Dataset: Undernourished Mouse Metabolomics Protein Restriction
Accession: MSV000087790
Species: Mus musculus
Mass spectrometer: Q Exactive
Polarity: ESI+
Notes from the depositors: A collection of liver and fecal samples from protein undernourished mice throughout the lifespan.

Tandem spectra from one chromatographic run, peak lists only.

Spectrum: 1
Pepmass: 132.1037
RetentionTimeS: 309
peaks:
69.0708(7)
86.0975(100)
88.0053(18)
89.0031(13)
97.0109(7)
98.0085(4)
115.9656(2)
132.1036(4)

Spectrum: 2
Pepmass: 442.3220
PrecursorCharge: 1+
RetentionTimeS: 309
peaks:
81.0708(12)
93.0710(12)
95.0866(18)
107.0868(15)
119.0871(11)
131.0870(10)
145.1030(15)
157.1031(20)
159.1188(10)
273.1343(12)
335.2407(18)
353.2509(77)
371.2623(100)
389.2729(34)

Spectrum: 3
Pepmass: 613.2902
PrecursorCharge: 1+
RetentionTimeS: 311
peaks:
107.0868(11)
126.0235(67)
159.1187(13)
199.1503(11)
208.0664(13)
209.1348(22)
213.1661(11)
227.1458(17)
319.2451(20)
337.2563(31)
462.2725(100)
480.2832(58)
498.2939(46)
516.3049(20)

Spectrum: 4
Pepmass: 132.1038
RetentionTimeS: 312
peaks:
69.0709(6)
86.0975(100)
88.0054(19)
89.0032(10)
97.0107(7)
98.0084(4)
132.1033(3)

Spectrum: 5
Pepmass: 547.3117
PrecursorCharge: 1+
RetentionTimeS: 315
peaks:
93.0709(9)
95.0865(27)
105.0349(7)
107.0866(9)
109.1025(10)
126.0236(55)
133.1029(8)
145.1032(11)
159.1191(6)
199.1498(8)
299.1764(7)
387.2588(47)
494.2659(8)
512.2733(100)

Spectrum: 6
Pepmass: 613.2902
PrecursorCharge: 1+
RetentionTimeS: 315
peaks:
126.0235(67)
157.1031(12)
159.1187(12)
199.1508(14)
208.0664(14)
209.1351(23)
213.1662(12)
227.1459(16)
319.2454(20)
337.2563(34)
462.2724(100)
480.2832(66)
498.2936(48)
516.3050(19)

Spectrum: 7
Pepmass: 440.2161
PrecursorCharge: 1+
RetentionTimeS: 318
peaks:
93.0708(7)
107.0868(8)
109.1026(6)
135.0817(6)
137.0976(8)
149.0976(7)
165.0935(38)
175.0779(7)
177.0938(8)
203.1086(20)
277.1460(18)
283.1738(8)
301.1814(8)
319.1941(100)

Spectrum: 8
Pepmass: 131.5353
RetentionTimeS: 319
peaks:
69.0707(5)
78.9998(2)
86.0974(100)
88.0053(30)
97.0107(16)
115.9655(6)

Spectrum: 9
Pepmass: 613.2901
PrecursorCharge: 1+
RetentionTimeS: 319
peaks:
126.0235(68)
157.1031(11)
159.1188(13)
199.1505(13)
208.0665(12)
209.1350(21)
213.1662(10)
227.1461(17)
319.2461(18)
337.2560(35)
462.2724(100)
480.2832(53)
498.2941(42)
516.3039(18)

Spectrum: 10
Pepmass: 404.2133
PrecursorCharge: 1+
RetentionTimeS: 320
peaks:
56.0505(5)
67.0551(8)
81.0709(11)
84.0454(29)
85.0658(5)
93.0709(7)
95.0866(9)
97.0658(5)
107.0868(11)
121.1028(5)
122.0286(8)
130.0515(100)
223.1699(5)
257.1602(7)

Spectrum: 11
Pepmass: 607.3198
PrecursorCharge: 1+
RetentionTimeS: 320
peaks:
81.0709(3)
96.0819(3)
120.0825(6)
122.0613(3)
124.0772(10)
136.0772(6)
138.0928(6)
164.0731(14)
179.9617(3)
180.1041(100)
303.1739(35)
359.1634(4)
368.9185(3)
482.2350(12)

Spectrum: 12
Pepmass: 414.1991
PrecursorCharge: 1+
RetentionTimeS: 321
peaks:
69.0709(5)
81.0708(4)
95.0866(9)
123.0820(9)
123.1182(3)
126.0235(28)
151.0772(100)
177.0930(4)
191.1090(17)
264.1286(5)
271.1721(7)
276.1297(5)
289.1827(10)
414.1974(3)

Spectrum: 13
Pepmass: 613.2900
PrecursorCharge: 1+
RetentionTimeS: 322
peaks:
105.0712(11)
107.0869(10)
126.0235(66)
159.1187(14)
199.1504(14)
208.0667(13)
209.1349(24)
227.1459(17)
319.2461(20)
337.2563(34)
462.2723(100)
480.2830(56)
498.2941(43)
516.3057(16)

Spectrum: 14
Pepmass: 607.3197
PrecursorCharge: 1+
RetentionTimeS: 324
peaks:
120.0824(4)
122.0617(3)
124.0770(15)
136.0771(3)
138.0930(7)
164.0718(10)
180.1042(100)
182.0831(3)
287.1427(5)
303.1739(39)
343.1730(2)
359.1625(3)
482.2352(15)
573.7796(2)

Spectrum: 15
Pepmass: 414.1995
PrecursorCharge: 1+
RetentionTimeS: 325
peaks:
67.0551(4)
69.0708(6)
81.0708(5)
95.0865(8)
123.0819(11)
126.0236(32)
151.0772(100)
177.0929(4)
191.1090(18)
264.1279(5)
271.1723(8)
276.1290(5)
289.1831(8)
414.1967(3)

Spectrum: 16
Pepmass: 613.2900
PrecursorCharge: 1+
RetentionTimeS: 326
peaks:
126.0235(68)
157.1032(12)
159.1188(14)
199.1507(13)
208.0663(13)
209.1349(23)
213.1663(12)
227.1460(18)
319.2456(19)
337.2562(34)
462.2726(100)
480.2833(51)
498.2942(44)
516.3054(19)

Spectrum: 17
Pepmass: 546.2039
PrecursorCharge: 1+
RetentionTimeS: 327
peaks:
69.0344(8)
79.0552(3)
95.0503(3)
97.0298(3)
105.0348(100)
107.0504(60)
127.0408(6)
147.0456(2)
231.0679(5)
249.0786(4)
267.0894(33)

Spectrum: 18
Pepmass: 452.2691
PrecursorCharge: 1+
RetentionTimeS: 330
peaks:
84.0818(100)
95.0867(29)
97.0658(6)
123.0820(73)
129.1036(20)
130.0884(8)
171.0859(29)
189.1260(11)
219.0899(37)
254.1612(14)
302.1621(8)
359.2045(20)
389.1965(7)
407.2072(65)

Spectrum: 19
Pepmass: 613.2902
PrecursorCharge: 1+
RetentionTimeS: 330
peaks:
126.0235(73)
157.1031(11)
159.1187(13)
199.1508(15)
208.0663(13)
209.1350(20)
213.1663(12)
227.1460(18)
319.2458(19)
337.2564(32)
462.2726(100)
480.2832(60)
498.2942(41)
516.3058(16)

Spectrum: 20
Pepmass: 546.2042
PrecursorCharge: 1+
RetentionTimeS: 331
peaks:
69.0344(8)
79.0552(2)
95.0504(3)
105.0348(100)
107.0505(37)
127.0406(7)
231.0676(3)
249.0790(5)
267.0894(28)

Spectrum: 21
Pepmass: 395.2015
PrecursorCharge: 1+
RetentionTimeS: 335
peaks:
96.0820(8)
107.0502(5)
120.0821(16)
124.0773(25)
197.0859(5)
198.0940(16)
212.1095(34)
226.1254(48)
236.1094(5)
254.1217(10)
255.0921(5)
271.1233(100)
272.1311(77)
395.2010(90)

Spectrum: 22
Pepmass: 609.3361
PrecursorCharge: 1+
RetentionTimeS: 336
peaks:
83.0864(5)
106.0665(9)
108.0822(26)
126.0929(6)
148.0776(52)
150.0931(27)
166.0883(100)
167.0921(5)
168.1040(51)
273.1627(6)
275.1786(7)
291.1737(36)
292.1742(3)
293.1895(36)

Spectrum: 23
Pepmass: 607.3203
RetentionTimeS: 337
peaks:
106.0662(9)
148.0775(44)
166.0883(100)
273.1632(6)
291.1734(36)
607.3212(2)

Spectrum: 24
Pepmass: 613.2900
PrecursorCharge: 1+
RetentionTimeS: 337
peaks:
126.0235(70)
157.1030(11)
159.1186(14)
199.1503(13)
208.0664(17)
209.1349(21)
213.1665(11)
227.1454(18)
319.2458(21)
337.2567(36)
462.2726(100)
480.2834(55)
498.2938(42)
516.3049(18)

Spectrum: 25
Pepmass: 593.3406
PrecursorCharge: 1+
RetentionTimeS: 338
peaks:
136.0774(12)
164.0728(13)
180.1039(8)
211.1254(14)
212.1331(8)
225.1412(11)
271.1470(10)
283.1466(7)
285.1630(34)
343.1690(53)
344.1767(100)
468.2546(16)
469.2638(9)
593.3400(73)

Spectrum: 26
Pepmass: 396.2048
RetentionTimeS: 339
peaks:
108.0489(10)
120.0824(12)
124.0775(20)
151.0772(12)
198.0933(13)
212.1100(17)
213.1125(10)
226.1254(23)
227.1289(13)
271.1231(50)
272.1296(100)
273.1346(37)
332.2255(7)
396.2029(58)

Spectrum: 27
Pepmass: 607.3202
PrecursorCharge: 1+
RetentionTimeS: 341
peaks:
106.0663(9)
148.0775(47)
166.0882(100)
180.1043(2)
273.1628(5)
291.1736(36)
607.3170(2)

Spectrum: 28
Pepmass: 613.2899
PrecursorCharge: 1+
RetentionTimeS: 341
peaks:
126.0235(75)
157.1031(11)
159.1186(15)
199.1503(13)
208.0664(13)
209.1351(22)
213.1665(12)
227.1457(18)
319.2457(20)
337.2558(33)
462.2725(100)
480.2833(54)
498.2939(40)
516.3047(16)

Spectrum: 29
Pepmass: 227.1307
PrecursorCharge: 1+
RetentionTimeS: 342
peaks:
57.0708(17)
81.0709(7)
93.0710(8)
100.9680(7)
107.0867(7)
109.0661(11)
121.1026(15)
123.0819(36)
135.0823(5)
149.0981(11)
153.0928(9)
163.1140(5)
169.0881(20)
209.1562(100)

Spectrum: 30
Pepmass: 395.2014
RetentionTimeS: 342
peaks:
120.0822(15)
121.0902(4)
124.0773(21)
198.0939(16)
212.1094(33)
226.1252(32)
236.1094(3)
254.1204(7)
255.0924(3)
270.1149(4)
271.1234(100)
272.1311(63)
289.1577(4)
395.2010(87)

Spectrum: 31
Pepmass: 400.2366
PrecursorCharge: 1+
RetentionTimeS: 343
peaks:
83.0867(19)
107.0505(87)
108.0539(20)
108.0821(89)
109.0853(24)
150.0931(32)
168.1040(100)
169.1076(42)
214.1255(17)
274.1467(38)
275.1512(45)
293.1890(30)
294.1928(36)
400.2349(40)

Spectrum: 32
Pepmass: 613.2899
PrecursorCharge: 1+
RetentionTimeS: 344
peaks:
126.0235(68)
145.1029(12)
159.1187(12)
199.1508(13)
208.0661(15)
209.1350(25)
213.1654(12)
227.1459(16)
319.2457(21)
337.2563(37)
462.2726(100)
480.2831(51)
498.2937(41)
516.3045(17)

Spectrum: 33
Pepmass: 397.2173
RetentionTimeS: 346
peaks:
55.0552(11)
83.0865(13)
126.0930(7)
150.0929(3)
196.1148(3)
197.0857(2)
198.0940(5)
212.1094(9)
254.1200(3)
272.1311(100)
379.2639(2)
397.2162(13)

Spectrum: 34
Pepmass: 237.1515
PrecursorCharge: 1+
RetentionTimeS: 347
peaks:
107.0866(6)
109.1025(7)
111.0815(5)
119.0871(10)
123.0820(24)
129.0715(6)
135.1186(14)
136.0906(5)
137.0978(38)
159.1187(30)
161.0980(11)
177.1291(14)
179.1086(100)
237.1509(7)

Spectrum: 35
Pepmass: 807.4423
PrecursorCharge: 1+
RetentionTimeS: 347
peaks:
124.0772(5)
166.0883(7)
180.1040(100)
272.1322(5)
285.1632(14)
303.1743(17)
343.1693(18)
344.1765(32)
345.1844(6)
470.2707(8)
593.3393(13)
595.3533(7)
670.3623(6)
701.3927(7)

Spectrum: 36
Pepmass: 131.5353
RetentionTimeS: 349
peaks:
69.0707(6)
86.0974(100)
88.0053(39)
97.0107(19)
115.9652(6)

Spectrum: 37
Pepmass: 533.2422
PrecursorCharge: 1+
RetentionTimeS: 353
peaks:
56.0504(8)
67.0551(7)
81.0709(6)
84.0454(39)
88.0403(21)
91.0552(6)
93.0712(6)
105.0712(7)
119.0871(7)
126.0236(8)
130.0515(100)
462.2723(14)
480.2831(7)
533.2418(20)

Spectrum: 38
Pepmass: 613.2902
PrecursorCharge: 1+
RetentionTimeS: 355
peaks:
126.0235(70)
157.1032(12)
159.1185(11)
199.1507(14)
208.0662(15)
209.1349(21)
213.1661(12)
227.1457(16)
319.2453(17)
337.2567(32)
462.2727(100)
480.2834(58)
498.2944(47)
516.3061(20)

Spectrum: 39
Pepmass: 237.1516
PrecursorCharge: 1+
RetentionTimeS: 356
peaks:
95.0866(7)
102.1381(4)
107.0873(6)
123.0819(5)
135.0821(100)
137.0977(9)
141.9354(4)
159.1190(5)
177.1293(9)
179.1084(8)
181.0882(66)
237.1517(50)

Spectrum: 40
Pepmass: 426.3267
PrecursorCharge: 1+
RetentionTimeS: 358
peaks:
81.0708(9)
93.0710(8)
95.0868(11)
105.0713(11)
107.0868(11)
119.0871(11)
131.0872(7)
133.1027(9)
145.1031(11)
159.1187(7)
199.1503(7)
337.2557(7)
355.2671(100)
373.2778(67)

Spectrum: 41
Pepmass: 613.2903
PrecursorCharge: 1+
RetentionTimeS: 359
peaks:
107.0869(11)
126.0235(72)
159.1186(14)
185.1348(12)
199.1504(16)
208.0664(18)
209.1348(23)
227.1462(18)
319.2457(19)
337.2563(36)
462.2726(100)
480.2833(51)
498.2942(40)
516.3047(20)

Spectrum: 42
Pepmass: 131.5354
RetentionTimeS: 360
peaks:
69.0707(5)
78.9998(3)
86.0975(100)
88.0053(49)
97.0107(23)
115.9656(8)
116.9729(2)

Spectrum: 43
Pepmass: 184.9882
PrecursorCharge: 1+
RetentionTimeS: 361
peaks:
57.9357(5)
58.9436(9)
74.9384(6)
97.1023(4)
98.9626(5)
114.9577(33)
115.9657(20)
116.9734(91)
117.9812(100)
123.1187(4)
132.9683(15)
139.9902(9)
143.9607(6)
161.9714(17)

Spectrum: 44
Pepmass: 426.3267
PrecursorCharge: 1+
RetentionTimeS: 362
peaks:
81.0710(9)
93.0710(6)
95.0866(11)
105.0712(10)
107.0868(13)
119.0875(7)
133.1031(8)
145.1031(9)
147.1187(6)
159.1194(9)
213.1663(6)
337.2566(6)
355.2673(100)
373.2781(59)

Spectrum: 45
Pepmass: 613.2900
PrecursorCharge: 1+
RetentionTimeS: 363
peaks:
107.0868(13)
126.0235(71)
159.1188(14)
199.1505(15)
208.0664(14)
209.1351(20)
213.1665(14)
227.1461(19)
319.2457(18)
337.2562(33)
462.2726(100)
480.2835(58)
498.2943(47)
516.3054(17)

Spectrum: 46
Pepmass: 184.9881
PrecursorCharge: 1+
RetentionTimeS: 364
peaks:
57.9358(5)
58.9435(12)
97.1025(12)
98.9625(5)
114.9577(32)
115.9656(17)
116.9734(80)
117.9812(100)
123.1185(6)
132.9685(16)
133.9766(4)
139.9898(6)
143.9607(5)
161.9718(16)

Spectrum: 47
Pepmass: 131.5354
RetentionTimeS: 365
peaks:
69.0707(5)
78.9999(3)
86.0975(100)
88.0053(33)
97.0107(15)
115.9654(6)

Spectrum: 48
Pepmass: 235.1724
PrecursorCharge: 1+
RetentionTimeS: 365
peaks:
58.0660(3)
81.0708(2)
86.0975(74)
91.0554(3)
105.0711(3)
119.0866(6)
121.1029(6)
133.1028(6)
145.1028(2)
147.1186(7)
175.1138(2)
217.1614(100)
235.1729(35)

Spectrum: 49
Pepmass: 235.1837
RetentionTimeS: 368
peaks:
58.0661(4)
81.0711(3)
86.0975(77)
105.0713(6)
119.0873(6)
121.1027(5)
133.1030(7)
147.1185(6)
217.1614(100)

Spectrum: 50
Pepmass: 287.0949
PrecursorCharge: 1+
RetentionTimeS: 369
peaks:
66.8827(3)
91.0552(9)
97.0663(3)
111.0454(3)
119.0508(22)
123.0454(7)
147.0457(60)
167.0360(100)
185.0478(4)
287.0946(86)

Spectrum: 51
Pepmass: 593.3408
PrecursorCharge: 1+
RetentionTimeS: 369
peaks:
120.0823(4)
124.0772(19)
136.0773(5)
136.1136(2)
138.0929(5)
164.0726(7)
180.1040(100)
211.1254(2)
285.1632(5)
303.1738(54)
343.1693(10)
344.1762(13)
468.2544(9)
593.3400(9)

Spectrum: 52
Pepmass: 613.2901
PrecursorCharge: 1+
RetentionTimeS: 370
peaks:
105.0712(12)
126.0235(71)
157.1033(12)
159.1186(14)
199.1503(14)
208.0664(13)
209.1350(28)
227.1458(18)
319.2459(21)
337.2565(36)
462.2726(100)
480.2838(59)
498.2939(47)
516.3047(21)

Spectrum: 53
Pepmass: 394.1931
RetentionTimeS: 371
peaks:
67.0552(7)
79.0554(6)
153.0739(5)
198.0953(6)
213.1046(6)
229.1362(9)
272.1187(8)
273.1264(14)
277.2210(6)
288.1507(19)
321.1637(13)
335.1805(8)
379.1694(6)
394.1928(100)

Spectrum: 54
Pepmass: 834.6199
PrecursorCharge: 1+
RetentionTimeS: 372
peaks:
81.0709(9)
105.0712(8)
107.0870(10)
119.0869(9)
133.1026(9)
145.1032(12)
147.1186(11)
159.1188(12)
199.1507(8)
213.1659(11)
355.2670(98)
373.2774(100)
391.2867(12)
426.3261(24)

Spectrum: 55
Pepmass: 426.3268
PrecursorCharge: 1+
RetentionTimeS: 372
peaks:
81.0708(9)
93.0710(7)
95.0866(9)
105.0712(11)
107.0868(11)
119.0870(10)
133.1028(10)
145.1030(11)
147.1186(11)
159.1188(10)
199.1507(8)
213.1661(11)
355.2669(100)
373.2776(71)

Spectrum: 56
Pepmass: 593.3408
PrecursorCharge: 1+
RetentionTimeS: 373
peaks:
96.0818(2)
120.0822(4)
124.0773(21)
136.0775(4)
138.0930(6)
164.0726(5)
180.1041(100)
285.1622(2)
303.1739(53)
343.1691(6)
344.1764(7)
468.2544(7)
593.3387(4)

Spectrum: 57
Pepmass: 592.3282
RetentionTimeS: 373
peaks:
124.0774(9)
136.0775(21)
137.0807(5)
164.0730(21)
180.1040(52)
211.1248(8)
225.1409(8)
303.1733(17)
343.1691(100)
344.1729(59)
466.2371(6)
467.2412(8)
468.2545(10)
592.3289(53)

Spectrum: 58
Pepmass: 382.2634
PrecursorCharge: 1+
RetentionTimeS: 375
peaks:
55.0551(5)
107.0502(11)
125.0982(4)
137.0979(7)
149.0978(8)
165.0931(73)
177.0931(8)
181.9280(5)
203.1091(14)
283.1738(11)
301.1836(45)
319.1937(100)
380.2216(5)

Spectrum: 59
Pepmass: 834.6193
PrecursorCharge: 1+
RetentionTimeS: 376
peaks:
81.0709(8)
93.0709(7)
107.0868(8)
119.0866(13)
121.1025(8)
133.1026(11)
145.1032(11)
159.1186(10)
161.1341(7)
213.1671(7)
319.2466(7)
355.2668(100)
373.2782(78)
426.3263(39)

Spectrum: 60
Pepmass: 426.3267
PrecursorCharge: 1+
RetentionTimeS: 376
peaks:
81.0708(7)
95.0868(7)
105.0711(9)
107.0867(7)
119.0870(8)
131.0872(6)
133.1026(7)
145.1031(12)
147.1187(6)
159.1187(8)
199.1503(7)
213.1663(8)
355.2671(100)
373.2778(56)

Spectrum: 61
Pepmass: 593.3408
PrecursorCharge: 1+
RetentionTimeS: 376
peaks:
96.0821(2)
120.0824(5)
121.0900(3)
124.0772(20)
136.0772(6)
138.0932(6)
164.0723(6)
180.1041(100)
285.1632(5)
303.1739(52)
343.1688(9)
344.1759(14)
468.2554(8)
593.3413(8)

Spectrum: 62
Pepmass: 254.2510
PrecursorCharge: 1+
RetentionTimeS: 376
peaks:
55.0553(9)
56.0505(15)
57.0709(5)
67.0550(10)
69.0707(7)
79.0550(6)
81.0708(7)
83.0865(10)
93.0711(4)
95.0867(9)
121.1029(6)
224.2393(12)
236.2378(8)
254.2507(100)

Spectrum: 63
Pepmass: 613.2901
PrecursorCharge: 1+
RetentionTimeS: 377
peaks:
107.0869(11)
126.0236(66)
157.1029(13)
159.1188(15)
199.1509(14)
208.0662(13)
209.1350(24)
227.1462(19)
319.2454(20)
337.2556(35)
462.2727(100)
480.2831(61)
498.2939(42)
516.3045(17)

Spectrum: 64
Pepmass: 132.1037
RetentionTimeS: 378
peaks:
69.0708(5)
78.9999(2)
86.0975(100)
88.0053(33)
89.0030(20)
97.0107(18)
98.0085(8)
115.9655(5)
117.9612(3)
132.1036(3)

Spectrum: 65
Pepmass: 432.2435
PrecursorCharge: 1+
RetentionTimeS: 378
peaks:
67.0550(4)
69.0344(9)
69.0708(4)
93.0710(10)
95.0871(5)
105.0712(100)
111.0455(4)
121.0662(29)
123.0824(3)
129.0562(4)
147.0675(4)
267.1257(7)
351.2570(4)
387.1847(10)

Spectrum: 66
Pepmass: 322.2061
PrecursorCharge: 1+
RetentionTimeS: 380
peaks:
123.0817(2)
135.0823(11)
151.0773(44)
163.0768(5)
163.1140(6)
173.0983(3)
176.0850(4)
191.1090(100)
224.9867(2)
257.0034(2)
305.1782(24)

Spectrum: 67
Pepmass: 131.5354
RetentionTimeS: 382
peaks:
69.0707(4)
78.9998(5)
86.0975(100)
88.0053(69)
97.0107(29)
115.9656(9)
116.9734(3)

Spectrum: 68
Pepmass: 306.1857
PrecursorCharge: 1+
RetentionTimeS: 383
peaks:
95.0866(5)
109.1025(4)
122.0742(5)
123.0821(13)
126.1055(8)
137.0978(4)
150.0695(15)
151.0772(100)
162.0692(13)
189.0927(4)
191.1090(19)
270.1649(6)
288.1757(10)
306.1862(51)

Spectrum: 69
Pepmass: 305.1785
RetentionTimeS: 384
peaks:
60.0453(9)
81.0713(5)
93.0715(5)
135.0822(11)
145.1028(6)
151.0773(52)
163.0775(8)
163.1135(6)
177.0925(7)
189.0935(10)
191.1089(100)
276.8351(5)
287.1678(6)
305.1776(10)

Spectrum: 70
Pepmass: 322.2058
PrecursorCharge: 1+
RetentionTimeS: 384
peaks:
95.0869(2)
123.0818(2)
135.0817(9)
145.1030(2)
151.0771(35)
163.0775(4)
163.1134(5)
173.0984(4)
176.0855(2)
191.1091(100)
305.1787(24)

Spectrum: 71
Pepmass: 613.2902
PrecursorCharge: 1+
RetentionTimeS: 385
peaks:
119.0870(15)
126.0235(72)
145.1029(13)
159.1188(16)
199.1504(14)
208.0665(19)
209.1352(28)
227.1462(17)
319.2457(23)
337.2562(41)
462.2723(100)
480.2832(52)
498.2942(46)
516.3053(17)

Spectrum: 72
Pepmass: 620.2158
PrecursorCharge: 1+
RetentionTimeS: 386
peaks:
83.0866(5)
105.1436(4)
116.0118(4)
130.0522(4)
135.0013(4)
147.8712(4)
486.1571(6)
487.1641(8)
501.1811(8)
502.1870(16)
561.2009(31)
587.0930(5)
605.1824(6)
620.2141(100)

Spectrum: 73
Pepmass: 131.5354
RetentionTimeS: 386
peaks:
69.0707(5)
78.9999(3)
86.0974(100)
88.0053(55)
97.0107(22)
115.9655(7)
116.9734(4)

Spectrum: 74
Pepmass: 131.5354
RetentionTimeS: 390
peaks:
69.0708(6)
79.0000(3)
86.0975(100)
88.0054(68)
97.0109(29)
115.9656(10)
116.9735(3)

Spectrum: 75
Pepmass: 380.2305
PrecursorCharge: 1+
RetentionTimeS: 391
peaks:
69.0708(18)
75.0272(60)
92.0540(18)
95.0867(9)
111.1183(10)
123.0821(10)
139.1139(7)
151.0772(100)
177.0933(7)
191.1092(32)
230.1601(44)
242.1610(8)
271.1724(10)
380.2303(24)

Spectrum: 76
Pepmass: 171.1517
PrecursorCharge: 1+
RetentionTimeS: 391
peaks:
55.0552(27)
66.0000(3)
69.0708(4)
72.0453(100)
74.0112(3)
83.0866(32)
89.0720(93)
111.0825(5)
127.8538(4)
171.1511(90)

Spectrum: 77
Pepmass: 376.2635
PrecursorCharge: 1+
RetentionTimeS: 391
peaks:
57.0708(33)
95.0869(1)
125.0723(3)
126.0567(4)
208.1455(1)
209.1311(9)
218.1314(2)
219.1153(2)
275.1779(6)
291.2893(1)
292.2057(7)
293.1891(6)
302.1898(14)
376.2636(100)

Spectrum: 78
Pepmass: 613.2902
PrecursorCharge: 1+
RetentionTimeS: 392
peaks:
119.0869(11)
126.0235(70)
145.1029(12)
159.1187(14)
199.1503(11)
208.0662(17)
209.1351(24)
227.1461(17)
319.2457(21)
337.2563(37)
462.2726(100)
480.2830(53)
498.2945(46)
516.3053(22)

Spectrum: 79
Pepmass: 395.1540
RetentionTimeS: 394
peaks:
57.0708(28)
58.0742(7)
107.0505(66)
153.0564(13)
177.0570(12)
183.0673(6)
195.0678(23)
210.1343(6)
289.1111(13)
294.1935(6)
301.1100(26)
303.1942(8)
377.2668(100)
378.2694(47)

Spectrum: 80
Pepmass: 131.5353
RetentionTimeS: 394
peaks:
69.0707(4)
78.9998(4)
86.0974(100)
88.0053(49)
97.0108(27)
115.9656(9)
116.9735(3)

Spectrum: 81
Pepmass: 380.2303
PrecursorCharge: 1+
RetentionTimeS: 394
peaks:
69.0708(21)
75.0272(66)
92.0540(23)
95.0866(10)
111.1184(9)
123.0819(10)
139.1132(9)
151.0772(100)
177.0931(9)
191.1090(32)
230.1600(50)
242.1598(8)
271.1717(9)
380.2291(28)

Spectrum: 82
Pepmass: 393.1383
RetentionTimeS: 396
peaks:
57.0708(19)
107.0506(6)
147.0459(5)
149.0250(6)
167.0357(6)
179.0361(35)
197.0470(7)
209.1315(5)
275.1785(4)
287.0949(15)
293.1891(5)
299.0948(21)
302.1906(10)
376.2635(100)

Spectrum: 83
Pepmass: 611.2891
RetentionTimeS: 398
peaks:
67.0552(9)
81.0706(10)
84.0454(36)
88.0405(16)
91.0553(14)
93.0714(7)
119.0875(6)
126.0238(10)
130.0516(100)
131.0867(7)
145.1038(6)
466.0158(6)
478.2659(9)
514.2833(9)

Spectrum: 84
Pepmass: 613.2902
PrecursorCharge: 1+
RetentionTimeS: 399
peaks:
95.0867(10)
119.0871(11)
126.0235(64)
159.1187(12)
199.1504(13)
208.0663(13)
209.1350(24)
227.1460(16)
319.2463(19)
337.2559(36)
462.2724(100)
480.2830(54)
498.2935(44)
516.3044(17)

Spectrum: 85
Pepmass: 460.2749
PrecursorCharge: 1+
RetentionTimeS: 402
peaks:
69.0345(5)
91.0554(4)
107.0868(16)
119.0871(100)
129.0560(2)
135.0820(22)
281.1421(3)
415.2170(7)

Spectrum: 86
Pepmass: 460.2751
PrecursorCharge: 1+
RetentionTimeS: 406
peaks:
69.0344(5)
83.0502(2)
91.0554(3)
107.0869(15)
119.0871(100)
135.0822(20)
281.1419(3)
415.2162(8)

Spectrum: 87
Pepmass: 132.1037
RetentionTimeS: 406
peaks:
69.0709(6)
78.9999(3)
86.0975(100)
88.0053(44)
89.0030(31)
97.0108(19)
98.0083(11)
115.9654(10)
117.9610(5)
132.1037(2)

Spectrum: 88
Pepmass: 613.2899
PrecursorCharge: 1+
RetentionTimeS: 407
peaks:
126.0237(78)
145.1030(15)
157.1035(14)
159.1187(16)
199.1510(16)
208.0663(14)
209.1352(23)
227.1456(19)
319.2463(22)
337.2559(36)
462.2726(100)
480.2833(60)
498.2941(44)
516.3058(19)

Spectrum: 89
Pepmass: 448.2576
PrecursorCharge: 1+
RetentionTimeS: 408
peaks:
67.0551(56)
79.0552(56)
81.0709(35)
91.0554(79)
93.0711(45)
95.0867(27)
105.0712(47)
117.0713(52)
119.0871(38)
122.0285(100)
129.0714(42)
131.0872(47)
143.0874(25)
157.1031(24)

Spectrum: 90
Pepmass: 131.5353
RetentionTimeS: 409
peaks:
69.0706(5)
78.9999(5)
86.0975(100)
88.0054(62)
97.0108(27)
106.0161(2)
115.9655(9)
116.9735(3)

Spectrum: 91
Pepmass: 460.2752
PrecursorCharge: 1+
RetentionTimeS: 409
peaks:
69.0344(4)
91.0554(3)
107.0869(12)
119.0871(100)
135.0822(22)
281.1414(3)
415.2161(6)
